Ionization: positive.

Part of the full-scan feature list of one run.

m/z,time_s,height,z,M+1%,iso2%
241.889,959,1.6e1,-,-,-
102.093,959,1.5e1,-,-,-
560.525,960,5.0e1,-,-,-
616.580,960,5.0e1,-,-,-
690.681,960,4.2e1,-,-,-
103.957,960,2.9e1,-,-,-
598.635,960,2.7e1,-,-,-
313.238,960,2.7e1,-,-,-
339.344,960,2.3e1,-,-,-
928.248,960,1.3e1,-,-,-
534.504,960,3.9e1,-,-,-
583.598,960,3.4e1,-,-,-
601.550,960,3.0e1,-,-,-
584.514,960,3.0e1,-,-,-
704.708,960,2.9e1,-,-,-
101.508,960,2.5e1,-,-,-
165.995,961,2.3e1,-,-,-
657.599,961,2.2e1,-,-,-
480.453,961,1.7e1,-,-,-
453.793,961,1.3e1,-,-,-
730.728,961,2.7e1,-,-,-
689.675,961,2.1e1,-,-,-
250.179,961,1.9e1,-,-,-
443.338,961,1.2e1,-,-,-
110.019,961,1.1e1,-,-,-
676.680,962,4.4e1,-,-,-
182.961,962,3.4e1,-,-,-
651.669,962,3.0e1,-,-,-
663.447,962,1.5e1,-,-,-
722.758,962,1.5e1,-,-,-
632.611,962,5.7e1,-,-,-
678.692,962,5.5e1,-,-,-
624.635,962,5.3e1,-,-,-
569.581,962,3.8e1,-,-,-
182.192,962,3.4e1,-,-,-
544.501,962,2.6e1,-,-,-
662.655,963,5.4e1,-,-,-
726.690,963,2.7e1,-,-,-
556.576,963,1.9e1,-,-,-
105.954,963,1.0e1,-,-,-
406.335,964,5.7e1,-,-,-
664.671,964,5.4e1,-,-,-
623.636,964,4.5e1,-,-,-
284.919,964,2.0e1,-,-,-
456.460,964,1.5e1,-,-,-
522.504,964,4.7e1,-,-,-
609.618,964,4.6e1,-,-,-
401.291,964,2.5e1,-,-,-
407.332,964,2.3e1,-,-,-
480.459,964,1.6e1,-,-,-
610.626,965,5.3e1,-,-,-
586.546,965,3.7e1,-,-,-
506.480,965,2.1e1,-,-,-
546.511,965,3.2e1,-,-,-
705.693,965,2.1e1,-,-,-
385.295,965,1.8e1,-,-,-
492.457,965,1.7e1,-,-,-
607.592,966,5.4e1,-,-,-
621.617,966,5.0e1,-,-,-
664.684,966,4.5e1,-,-,-
535.499,966,2.9e1,-,-,-
490.449,966,9.8e0,-,-,-
651.650,966,4.5e1,-,-,-
658.621,966,4.5e1,-,-,-
642.591,966,3.6e1,-,-,-
661.647,966,3.5e1,-,-,-
694.735,966,2.7e1,-,-,-
507.474,966,2.6e1,-,-,-
357.266,966,2.5e1,-,-,-
570.482,966,2.0e1,-,-,-
165.992,966,1.6e1,-,-,-
170.098,966,1.2e1,-,-,-
745.612,966,8.1e0,-,-,-
674.659,967,4.8e1,-,-,-
560.528,967,4.1e1,-,-,-
575.536,967,3.8e1,-,-,-
690.690,967,3.8e1,-,-,-
716.702,967,2.5e1,-,-,-
693.716,967,2.3e1,-,-,-
484.489,967,2.1e1,-,-,-
631.589,967,3.1e1,-,-,-
751.514,967,1.4e1,-,-,-
721.738,967,1.2e1,-,-,-
605.424,967,8.1e0,-,-,-
650.662,968,5.7e1,-,-,-
581.582,968,4.9e1,-,-,-
605.574,968,4.3e1,-,-,-
688.687,968,3.7e1,-,-,-
520.489,968,3.5e1,-,-,-
537.518,968,3.5e1,-,-,-
523.496,968,3.3e1,-,-,-
613.559,968,3.0e1,-,-,-
284.299,968,1.9e1,-,-,-
243.887,968,4.9e1,-,-,-
619.602,968,4.6e1,-,-,-
583.610,968,3.8e1,-,-,-
586.530,968,3.1e1,-,-,-
525.525,968,3.1e1,-,-,-
573.507,968,3.0e1,-,-,-
670.620,968,2.7e1,-,-,-
657.595,968,2.3e1,-,-,-
685.646,968,2.1e1,-,-,-
495.483,968,1.6e1,-,-,-
452.423,968,1.4e1,-,-,-
607.602,969,5.0e1,-,-,-
617.567,969,3.6e1,-,-,-
526.543,969,3.4e1,-,-,-
700.682,969,2.7e1,-,-,-
519.470,969,2.0e1,-,-,-
355.284,969,1.6e1,-,-,-
724.697,969,1.3e1,-,-,-
591.562,969,4.6e1,-,-,-
570.594,969,3.3e1,-,-,-
649.654,969,3.0e1,-,-,-
532.486,969,2.8e1,-,-,-
572.511,969,2.5e1,-,-,-
422.377,969,1.4e1,-,-,-
661.495,969,1.1e1,-,-,-
614.568,970,4.8e1,-,-,-
672.649,970,4.1e1,-,-,-
535.500,970,3.3e1,-,-,-
601.553,970,2.8e1,-,-,-
643.597,970,2.8e1,-,-,-
569.587,970,2.8e1,-,-,-
730.717,970,1.9e1,-,-,-
105.954,970,1.7e1,-,-,-
111.523,970,3.5e1,-,-,-
597.601,970,3.2e1,-,-,-
686.654,970,2.9e1,-,-,-
380.345,970,1.4e1,-,-,-
468.372,970,1.3e1,-,-,-
630.604,971,5.2e1,-,-,-
638.646,971,4.9e1,-,-,-
652.648,971,4.8e1,-,-,-
565.545,971,4.7e1,-,-,-
140.996,971,3.7e1,-,-,-
498.498,971,3.2e1,-,-,-
357.261,971,2.7e1,-,-,-
527.540,971,2.5e1,-,-,-
217.110,971,2.2e1,-,-,-
528.414,971,1.4e1,-,-,-
319.301,971,3.7e1,-,-,-
692.709,971,3.1e1,-,-,-
521.482,971,2.5e1,-,-,-
506.473,971,2.4e1,-,-,-
545.481,971,2.2e1,-,-,-
486.507,971,1.5e1,-,-,-
666.693,972,4.9e1,-,-,-
310.318,972,2.9e1,-,-,-
145.960,972,2.0e1,-,-,-
653.680,972,2.0e1,-,-,-
341.277,972,1.5e1,-,-,-
595.596,972,5.3e1,-,-,-
549.516,972,3.8e1,-,-,-
142.992,972,1.7e1,-,-,-
540.549,973,5.5e1,-,-,-
548.518,973,5.4e1,-,-,-
591.567,973,4.8e1,-,-,-
496.495,973,3.6e1,-,-,-
710.663,973,2.2e1,-,-,-
139.989,973,5.5e1,-,-,-
602.562,973,5.4e1,-,-,-
567.562,973,4.8e1,-,-,-
644.607,973,4.5e1,-,-,-
570.603,973,2.3e1,-,-,-
186.984,973,2.3e1,-,-,-
716.722,973,2.0e1,-,-,-
129.990,973,9.8e0,-,-,-
112.087,973,7.6e0,-,-,-
616.590,974,5.3e1,-,-,-
565.557,974,4.7e1,-,-,-
577.545,974,4.6e1,-,-,-
621.620,974,4.4e1,-,-,-
563.538,974,3.7e1,-,-,-
575.532,974,3.4e1,-,-,-
243.890,974,3.5e1,-,-,-
508.493,974,3.3e1,-,-,-
494.468,974,2.8e1,-,-,-
696.639,974,2.2e1,-,-,-
716.569,974,1.1e1,-,-,-
574.532,975,5.1e1,-,-,-
537.521,975,3.0e1,-,-,-
514.535,975,2.9e1,-,-,-
724.700,975,1.9e1,-,-,-
102.089,975,1.8e1,-,-,-
406.335,975,4.5e1,-,-,-
560.523,975,4.5e1,-,-,-
452.418,975,1.4e1,-,-,-
394.360,975,1.3e1,-,-,-
610.626,976,5.4e1,-,-,-
581.592,976,4.6e1,-,-,-
658.628,976,4.4e1,-,-,-
674.664,976,4.2e1,-,-,-
510.500,976,3.6e1,-,-,-
651.659,976,3.5e1,-,-,-
617.578,976,3.5e1,-,-,-
112.520,976,2.1e1,-,-,-
498.512,976,2.1e1,-,-,-
415.305,976,1.7e1,-,-,-
577.556,976,4.9e1,-,-,-
600.539,976,3.9e1,-,-,-
496.483,976,2.8e1,-,-,-
559.496,976,2.7e1,-,-,-
657.596,976,2.5e1,-,-,-
718.696,976,2.5e1,-,-,-
401.291,976,2.4e1,-,-,-
441.313,976,1.5e1,-,-,-
113.013,976,1.3e1,-,-,-
393.297,976,1.2e1,-,-,-
617.564,977,4.1e1,-,-,-
690.685,977,3.9e1,-,-,-
699.683,977,1.2e1,-,-,-
616.580,977,5.6e1,-,-,-
621.612,977,5.2e1,-,-,-
638.660,977,4.6e1,-,-,-
661.649,977,3.1e1,-,-,-
701.684,977,2.1e1,-,-,-
438.379,977,1.7e1,-,-,-
530.478,977,1.6e1,-,-,-
143.962,978,4.5e1,-,-,-
637.640,978,3.6e1,-,-,-
313.241,978,2.7e1,-,-,-
715.677,978,1.6e1,-,-,-
503.432,978,1.2e1,-,-,-
184.987,978,3.7e1,-,-,-
686.658,978,3.7e1,-,-,-
551.528,978,3.6e1,-,-,-
572.519,978,3.1e1,-,-,-
535.504,978,3.0e1,-,-,-
136.024,978,2.3e1,-,-,-
487.370,978,2.3e1,-,-,-
141.984,978,2.1e1,-,-,-
507.467,978,2.0e1,-,-,-
721.705,978,2.0e1,-,-,-
593.579,979,5.4e1,-,-,-
589.543,979,4.6e1,-,-,-
546.499,979,3.1e1,-,-,-
665.676,979,3.1e1,-,-,-
696.666,979,2.6e1,-,-,-
927.244,979,1.8e1,-,-,-
453.787,979,1.6e1,-,-,-
528.553,979,1.6e1,-,-,-
674.654,979,4.5e1,-,-,-
357.265,979,3.3e1,-,-,-
601.554,979,2.8e1,-,-,-
532.494,979,2.8e1,-,-,-
732.715,979,2.3e1,-,-,-
223.993,979,1.9e1,-,-,-
477.412,979,1.1e1,-,-,-
588.547,980,5.1e1,-,-,-
645.611,980,2.9e1,-,-,-
102.128,980,2.3e1,-,-,-
655.597,980,2.3e1,-,-,-
186.987,980,1.8e1,-,-,-
630.585,980,5.7e1,-,-,-
690.691,980,3.8e1,-,-,-
623.634,980,3.6e1,-,-,-
555.573,980,2.4e1,-,-,-
519.469,980,1.7e1,-,-,-
567.569,981,4.4e1,-,-,-
493.458,981,1.6e1,-,-,-
496.491,981,3.2e1,-,-,-
570.486,981,3.0e1,-,-,-
523.504,981,2.6e1,-,-,-
182.963,981,2.4e1,-,-,-
549.522,982,3.7e1,-,-,-
534.510,982,3.5e1,-,-,-
585.509,982,3.0e1,-,-,-
656.591,982,3.0e1,-,-,-
663.461,982,2.9e1,-,-,-
313.237,982,2.9e1,-,-,-
698.666,982,2.1e1,-,-,-
602.563,982,4.8e1,-,-,-
508.484,982,3.5e1,-,-,-
628.597,982,3.5e1,-,-,-
692.695,982,3.2e1,-,-,-
655.581,982,2.9e1,-,-,-
558.515,982,2.7e1,-,-,-
102.092,982,1.6e1,-,-,-
284.300,982,1.3e1,-,-,-
513.418,982,1.1e1,-,-,-
520.480,983,2.8e1,-,-,-
525.521,983,2.6e1,-,-,-
217.105,983,2.0e1,-,-,-
513.520,983,1.8e1,-,-,-
563.536,983,3.9e1,-,-,-
631.593,983,3.8e1,-,-,-
112.515,983,1.6e1,-,-,-
603.563,984,5.0e1,-,-,-
139.988,984,3.8e1,-,-,-
645.624,984,3.0e1,-,-,-
111.523,984,2.0e1,-,-,-
149.026,984,1.0e1,-,-,-
401.291,984,4.1e1,-,-,-
674.637,984,3.8e1,-,-,-
243.889,984,3.0e1,-,-,-
716.682,984,2.3e1,-,-,-
583.492,984,1.4e1,-,-,-
394.350,984,1.3e1,-,-,-
100.015,984,8.1e0,-,-,-
666.662,985,4.3e1,-,-,-
406.332,985,4.1e1,-,-,-
589.542,985,3.6e1,-,-,-
680.703,985,3.5e1,-,-,-
102.132,985,2.4e1,-,-,-
523.494,985,2.4e1,-,-,-
450.411,985,1.0e1,-,-,-
526.534,985,4.4e1,-,-,-
534.499,985,3.7e1,-,-,-
539.538,985,3.4e1,-,-,-
629.574,985,3.2e1,-,-,-
504.449,985,1.7e1,-,-,-
562.538,986,5.3e1,-,-,-
591.560,986,4.5e1,-,-,-
633.608,986,4.4e1,-,-,-
143.959,986,3.5e1,-,-,-
627.561,986,2.8e1,-,-,-
140.995,986,2.6e1,-,-,-
528.536,986,2.1e1,-,-,-
690.704,986,3.9e1,-,-,-
704.705,986,3.3e1,-,-,-
443.340,986,2.8e1,-,-,-
124.085,986,8.9e0,-,-,-
646.631,987,5.7e1,-,-,-
548.519,987,5.1e1,-,-,-
505.441,987,2.3e1,-,-,-
569.468,987,1.6e1,-,-,-
111.519,987,1.6e1,-,-,-
688.660,987,4.0e1,-,-,-
561.511,987,3.5e1,-,-,-
735.418,987,1.1e1,-,-,-
647.616,988,4.4e1,-,-,-
584.609,988,2.9e1,-,-,-
556.595,988,2.4e1,-,-,-
113.015,988,1.2e1,-,-,-
215.123,988,1.0e1,-,-,-
565.543,988,3.9e1,-,-,-
649.644,988,3.7e1,-,-,-
673.651,988,2.9e1,-,-,-
440.362,988,1.3e1,-,-,-
527.418,988,1.1e1,-,-,-
621.610,989,4.8e1,-,-,-
357.268,989,4.3e1,-,-,-
537.517,989,4.2e1,-,-,-
587.533,989,2.8e1,-,-,-
559.505,989,2.4e1,-,-,-
532.493,989,2.3e1,-,-,-
484.490,989,2.2e1,-,-,-
146.983,989,5.0e1,-,-,-
522.505,989,4.8e1,-,-,-
588.548,989,4.5e1,-,-,-
628.584,989,4.4e1,-,-,-
540.558,989,3.8e1,-,-,-
506.475,989,2.7e1,-,-,-
397.327,989,2.4e1,-,-,-
628.572,990,3.7e1,-,-,-
611.638,990,2.6e1,-,-,-
102.129,990,2.5e1,-,-,-
707.657,990,2.3e1,-,-,-
542.574,990,2.3e1,-,-,-
424.365,990,1.5e1,-,-,-
434.356,990,1.2e1,-,-,-
674.653,990,4.5e1,-,-,-
694.674,990,4.3e1,-,-,-
589.545,990,3.9e1,-,-,-
567.569,990,3.8e1,-,-,-
184.984,990,2.4e1,-,-,-
585.526,990,2.4e1,-,-,-
136.023,990,2.2e1,-,-,-
494.461,990,2.1e1,-,-,-
763.519,990,1.7e1,-,-,-
577.541,991,5.1e1,-,-,-
704.692,991,3.7e1,-,-,-
643.594,991,3.2e1,-,-,-
103.959,991,3.0e1,-,-,-
641.570,991,2.7e1,-,-,-
102.087,991,2.3e1,-,-,-
509.481,991,1.8e1,-,-,-
147.933,991,1.3e1,-,-,-
610.623,991,5.5e1,-,-,-
591.564,991,4.7e1,-,-,-
670.639,991,3.7e1,-,-,-
676.671,992,4.4e1,-,-,-
560.518,992,4.1e1,-,-,-
657.581,992,3.3e1,-,-,-
357.261,992,3.1e1,-,-,-
413.269,992,2.6e1,-,-,-
546.499,992,2.5e1,-,-,-
750.547,992,2.3e1,-,-,-
726.679,992,2.2e1,-,-,-
533.366,992,1.9e1,-,-,-
124.088,992,1.5e1,-,-,-
715.709,992,1.5e1,-,-,-
149.026,992,1.4e1,-,-,-
562.527,992,5.1e1,-,-,-
563.537,992,3.3e1,-,-,-
722.722,992,1.7e1,-,-,-
567.564,993,4.6e1,-,-,-
602.565,993,4.2e1,-,-,-
656.589,993,4.0e1,-,-,-
